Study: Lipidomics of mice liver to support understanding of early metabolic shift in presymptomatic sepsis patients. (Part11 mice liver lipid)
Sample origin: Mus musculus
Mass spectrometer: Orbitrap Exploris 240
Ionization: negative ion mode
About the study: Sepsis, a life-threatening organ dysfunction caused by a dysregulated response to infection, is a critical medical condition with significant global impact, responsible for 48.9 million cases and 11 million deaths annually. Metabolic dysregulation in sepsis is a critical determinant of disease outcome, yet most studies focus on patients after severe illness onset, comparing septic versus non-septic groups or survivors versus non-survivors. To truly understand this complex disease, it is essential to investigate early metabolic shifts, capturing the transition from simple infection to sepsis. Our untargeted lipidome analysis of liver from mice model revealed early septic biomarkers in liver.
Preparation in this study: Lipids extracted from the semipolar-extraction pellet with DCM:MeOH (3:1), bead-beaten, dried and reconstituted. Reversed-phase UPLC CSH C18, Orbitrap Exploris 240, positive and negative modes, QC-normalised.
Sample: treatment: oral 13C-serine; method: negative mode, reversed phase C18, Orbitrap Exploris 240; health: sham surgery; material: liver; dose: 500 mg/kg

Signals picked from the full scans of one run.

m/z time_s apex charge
743.139 852 1.4e5 -
1441.279 852 1.2e5 1
240.059 852 1.1e5 -
241.057 852 1.0e5 -
201.071 852 1.0e5 -
917.649 852 1.0e5 -
1406.272 852 7.9e4 -
316.887 852 7.0e4 -
1412.214 853 3.5e5 1
1347.324 853 1.5e5 -
1420.241 853 1.0e5 1
1125.623 853 8.8e4 -
1365.295 853 8.8e4 1
203.074 853 8.6e4 -
985.637 853 8.3e4 1
327.921 853 8.0e4 -
1450.206 853 6.7e4 1
995.665 854 2.9e5 1
849.662 854 1.5e5 1
1057.636 854 9.7e4 -
1131.639 854 7.8e4 -
876.682 854 6.4e4 1
919.647 854 6.4e4 -
1063.653 854 1.1e5 1
989.648 854 7.7e4 1
356.923 854 6.4e4 -
684.546 855 1.2e5 -
1209.260 855 8.2e4 -
753.530 855 2.5e5 1
766.401 855 1.1e5 1
756.373 855 1.0e5 1
675.514 855 9.2e4 -
752.534 855 7.9e4 -
702.533 855 6.2e4 -
966.195 856 8.4e4 1
1361.209 856 7.3e4 -
1364.208 856 6.8e4 1
1278.209 858 6.4e4 -
1268.176 859 1.1e5 1
640.839 861 1.1e5 -
514.893 861 3.0e5 -
1217.134 861 1.7e5 -
576.863 861 1.6e5 -
1355.188 861 1.2e5 1
830.570 861 1.2e5 -
1421.176 861 1.1e5 -
530.867 861 9.3e4 -
531.884 861 7.0e4 -
203.087 862 3.9e5 -
1330.212 862 3.8e5 1
781.508 862 2.8e5 1
771.478 862 2.7e5 1
368.889 862 2.5e5 -
650.867 862 2.1e5 -
718.616 862 1.9e5 -
786.629 862 1.8e5 1
791.537 862 1.8e5 1
646.613 862 1.8e5 1
203.074 862 1.7e5 -
719.619 862 1.5e5 -
1340.241 862 1.4e5 1
726.539 862 1.3e5 1
201.071 862 1.2e5 -
1221.132 862 1.1e5 1
598.854 862 1.0e5 -
712.838 862 1.0e5 -
261.892 862 9.4e4 -
731.630 862 9.3e4 -
804.603 862 9.0e4 -
1354.191 862 8.9e4 -
812.565 862 8.1e4 -
729.541 862 8.1e4 -
1311.197 862 7.9e4 -
227.494 862 7.2e4 -
1345.162 862 7.0e4 -
1368.156 862 6.9e4 -
702.810 862 6.8e4 -
1100.200 862 6.8e4 -
656.884 862 6.7e4 -
358.860 862 6.6e4 -
535.288 862 6.0e4 -
390.892 862 5.8e4 -
1218.133 863 2.2e5 1
436.877 863 1.5e5 -
278.907 863 9.1e4 -
492.898 863 8.7e4 -
562.822 863 8.2e4 -
492.362 863 8.0e4 -
462.879 863 7.7e4 -
463.896 863 7.4e4 -
438.874 863 7.1e4 -
204.940 863 7.1e4 -
560.886 863 7.0e4 -
666.841 863 6.8e4 -
1370.163 863 6.6e4 1
599.870 863 6.5e4 -
628.872 863 6.2e4 -
592.837 863 6.2e4 -
446.906 863 2.9e5 -
856.687 863 2.2e5 1
1305.200 863 1.4e5 1
698.630 863 1.1e5 -
786.842 863 7.8e4 -
322.904 863 7.0e4 -
1458.205 863 6.7e4 1
736.561 864 1.3e5 -
1422.177 864 1.3e5 1
708.826 864 7.7e4 -
1367.166 864 7.0e4 -
846.660 864 6.6e4 -
565.281 864 6.1e4 -
395.908 865 9.0e4 -
1097.202 865 8.2e4 1
1189.245 865 8.5e4 1
1187.251 865 6.7e4 1
1476.206 867 2.9e5 1
297.047 867 1.7e5 -
224.027 867 1.7e5 -
1484.231 867 1.5e5 1
225.025 867 1.5e5 -
1474.206 867 1.4e5 1
240.059 867 9.6e4 -
1421.346 867 8.9e4 1
241.056 867 6.6e4 -
966.197 867 6.0e4 1
1463.334 867 3.8e5 1
1408.324 867 2.1e5 1
780.825 867 7.0e4 -
1284.196 872 6.9e4 1
607.328 873 9.1e4 1
1361.210 873 8.4e4 1
1293.226 873 8.3e4 1
694.635 873 2.8e5 1
1247.219 873 2.2e5 -
1220.133 873 1.5e5 -
684.608 873 1.4e5 1
1310.194 873 1.3e5 -
711.625 873 8.7e4 1
1312.209 873 6.8e4 1
762.622 873 6.7e4 -
1248.220 874 2.8e5 1
1157.168 874 2.2e5 1
1233.257 875 1.0e5 1
668.619 875 9.3e4 1
1331.306 875 3.7e5 1
1342.192 875 7.6e4 1
748.402 876 1.1e5 1
1097.201 876 6.1e4 1
1302.247 876 6.0e4 1
1188.251 877 7.0e4 -
706.636 877 1.5e5 1
696.607 877 8.9e4 -
723.625 877 6.4e4 -
719.613 878 6.3e4 -
748.607 879 2.6e5 1
693.597 879 2.6e5 1
794.597 879 8.7e4 1
1486.351 880 4.0e5 1
313.078 880 2.5e5 1
1482.344 880 1.6e5 1
224.027 880 1.3e5 -
1459.337 881 3.8e5 1
297.047 881 1.1e5 -
225.025 881 1.0e5 -
1401.234 881 7.0e4 -
252.997 885 1.2e5 -
713.574 886 2.7e5 1
781.562 886 1.7e5 1
785.536 886 1.6e5 1
1397.237 886 7.6e4 1
794.432 886 6.4e4 1
730.565 886 6.4e4 -
712.578 886 6.3e4 -
703.546 886 6.1e4 -
784.404 887 6.2e4 1
1188.252 889 1.3e5 1
1187.251 889 1.0e5 -
779.598 889 5.8e4 -
1405.326 890 2.1e5 1
1157.167 890 1.6e5 1
239.060 893 1.7e5 -
313.078 893 1.5e5 -
224.027 893 8.6e4 -
225.025 893 7.7e4 -
297.047 893 7.6e4 -
808.612 894 1.4e5 1
734.829 894 6.0e4 -
707.613 895 4.0e5 1
1337.269 895 7.0e4 -
1339.268 895 6.8e4 1
1445.950 900 1.0e5 1
708.651 903 8.0e4 1
1338.269 903 6.4e4 -
239.060 904 1.3e5 -
313.078 904 9.4e4 -
224.027 904 6.7e4 -
1479.345 905 8.0e4 1
1443.932 910 1.6e5 1
873.610 912 8.6e4 1
831.564 912 7.0e4 1
1400.234 912 6.0e4 -
806.625 912 5.8e4 1
212.911 912 1.3e5 -
219.845 912 9.7e4 -
502.138 912 8.3e4 1
221.842 912 8.1e4 -
261.892 912 7.2e4 -
1485.920 912 6.6e4 1
492.362 912 5.9e4 -
723.478 913 1.2e5 2
223.028 914 3.8e5 -
239.060 914 1.3e5 -
313.078 914 7.8e4 1
1473.979 916 2.4e5 1
1423.965 924 1.5e5 1
239.060 924 6.9e4 -
223.028 925 2.3e5 -
1471.963 926 3.4e5 1
1475.995 928 1.4e5 1
768.709 930 6.6e4 1
223.028 934 1.4e5 -
1451.996 939 1.6e5 1
1473.977 939 6.4e4 1
805.623 955 9.6e4 -
607.328 956 8.9e4 -
226.966 969 2.1e5 -
877.662 985 9.0e4 -
1053.886 991 8.0e4 1
491.359 1012 2.3e5 1
919.708 1012 1.1e5 1
572.852 1016 1.3e5 -
498.915 1016 6.7e4 -
708.826 1017 8.9e4 -
786.842 1019 7.3e4 -
599.871 1022 6.2e4 -
201.071 1030 5.9e4 -
776.813 1032 7.2e4 -
265.148 1033 6.7e4 -
844.801 1044 6.0e4 -
352.912 1063 7.6e4 -
326.188 1088 7.5e4 -
286.861 1126 6.2e4 -
277.184 1127 8.3e4 -
255.922 1133 1.1e5 -
223.985 1136 7.1e4 -
291.200 1136 6.3e4 -
261.892 1137 7.9e4 -
231.932 1138 2.5e5 -
421.226 1144 1.1e5 -
377.273 1145 1.8e5 -
357.877 1146 9.5e4 -
312.172 1149 6.3e4 -
228.903 1155 1.1e5 -
517.842 1156 6.9e4 -
449.855 1159 6.0e4 -
379.156 1164 1.0e5 -
447.143 1166 6.9e4 -
313.880 1167 8.5e4 -
585.830 1167 7.7e4 -
529.869 1174 6.8e4 -
366.874 1176 8.7e4 -
323.909 1180 1.7e5 -
584.814 1180 6.2e4 -
326.903 1181 7.4e4 -
459.884 1184 1.3e5 -
393.171 1184 1.0e5 -
230.900 1185 9.3e4 -
527.872 1189 1.4e5 -
721.804 1190 7.3e4 -
263.889 1194 5.9e4 -
696.782 1195 6.2e4 -
391.897 1200 1.4e5 -
393.893 1205 7.3e4 -
329.085 1209 7.3e4 -
325.906 1213 7.9e4 -
694.786 1215 6.3e4 -
568.840 1216 1.8e5 -
570.837 1216 1.2e5 -
502.850 1216 1.1e5 -
407.187 1219 6.5e4 -
611.861 1220 6.0e4 -
326.903 1221 8.5e4 -
384.862 1221 6.5e4 -
485.886 1221 6.3e4 -
243.953 1222 8.8e4 -
789.791 1224 6.0e4 -
240.929 1225 1.7e5 -
665.843 1225 7.2e4 -
595.859 1226 1.5e5 -
652.802 1226 7.9e4 -
731.833 1228 1.4e5 -
364.877 1228 1.3e5 -
229.921 1232 5.8e4 -
333.938 1236 3.3e5 -
204.940 1236 7.4e4 -
401.925 1237 2.4e5 -
626.798 1237 6.2e4 -
621.861 1240 7.7e4 -
394.891 1241 1.8e5 -
462.879 1241 9.9e4 -
384.862 1241 8.1e4 -
747.806 1241 5.8e4 -
298.887 1241 1.3e5 -
611.832 1241 6.2e4 -
500.852 1243 1.7e5 -
664.827 1244 6.0e4 -
206.994 1245 7.1e4 -
526.854 1246 1.3e5 -
553.874 1247 7.7e4 -
493.852 1247 8.9e4 -
299.919 1248 1.5e5 -
265.951 1250 2.6e5 -
394.891 1251 2.0e5 -
326.903 1251 6.8e4 -
258.916 1251 6.1e4 -
368.907 1251 6.0e4 -
432.865 1252 1.2e5 -
469.913 1253 2.3e5 -
653.817 1253 7.1e4 -
679.818 1253 6.4e4 -
561.840 1254 6.3e4 -
571.868 1255 1.4e5 -
425.865 1256 7.2e4 -
490.824 1256 6.6e4 -
435.894 1257 2.6e5 -
434.862 1257 7.5e4 -
367.906 1257 3.5e5 -
638.824 1257 1.2e5 -
720.789 1257 8.0e4 -
697.816 1257 6.7e4 -
596.840 1257 6.6e4 -
765.803 1257 6.1e4 -
296.890 1258 1.9e5 -
636.827 1258 1.7e5 -
707.844 1258 1.1e5 -
840.789 1258 1.1e5 -
867.806 1258 9.1e4 -
856.765 1258 7.0e4 -
605.888 1258 2.4e5 -
503.881 1258 2.3e5 1
704.814 1258 2.0e5 -
648.853 1258 1.8e5 -
376.903 1258 1.6e5 -
663.846 1258 1.6e5 -
741.859 1258 1.6e5 -
799.820 1258 1.2e5 -
639.856 1258 1.1e5 -
788.776 1258 9.2e4 -
512.927 1258 7.7e4 -
597.856 1258 7.2e4 -
782.831 1259 3.6e5 -
850.817 1259 3.2e5 -
537.901 1259 2.8e5 -
673.875 1259 2.3e5 -
352.911 1259 1.4e5 -
624.861 1259 1.4e5 -
760.836 1259 1.4e5 1
772.802 1259 1.3e5 1
590.902 1259 1.1e5 -
284.925 1259 1.1e5 -
908.775 1259 1.1e5 -
945.819 1259 1.0e5 -
488.887 1259 1.0e5 -
893.806 1259 9.8e4 -
689.847 1259 9.4e4 -
379.931 1259 7.6e4 -
626.859 1259 7.2e4 -
769.794 1259 7.1e4 -
842.786 1259 6.8e4 -
918.804 1260 2.3e5 -
711.838 1260 1.7e5 -
847.811 1260 1.4e5 1
567.905 1260 1.4e5 -
784.829 1260 1.4e5 -
896.810 1260 1.3e5 -
920.804 1260 1.3e5 -
575.863 1260 1.2e5 -
828.824 1260 1.2e5 -
1132.799 1260 1.2e5 -
692.849 1260 1.1e5 -
961.794 1260 1.0e5 -
239.950 1260 9.8e4 -
556.874 1260 9.6e4 -
557.833 1260 9.0e4 -
227.894 1260 8.7e4 -
612.895 1260 8.4e4 -
732.816 1260 7.6e4 -
475.886 1260 7.1e4 -
1038.737 1260 7.0e4 -
420.899 1260 6.9e4 -
910.775 1260 6.9e4 -
664.828 1260 6.8e4 -
770.865 1260 3.5e5 1
838.852 1260 3.2e5 1
371.901 1260 2.9e5 -
439.888 1260 2.8e5 -
906.841 1260 2.2e5 -
1064.810 1260 2.1e5 -
643.850 1260 1.9e5 -
507.875 1260 1.8e5 -
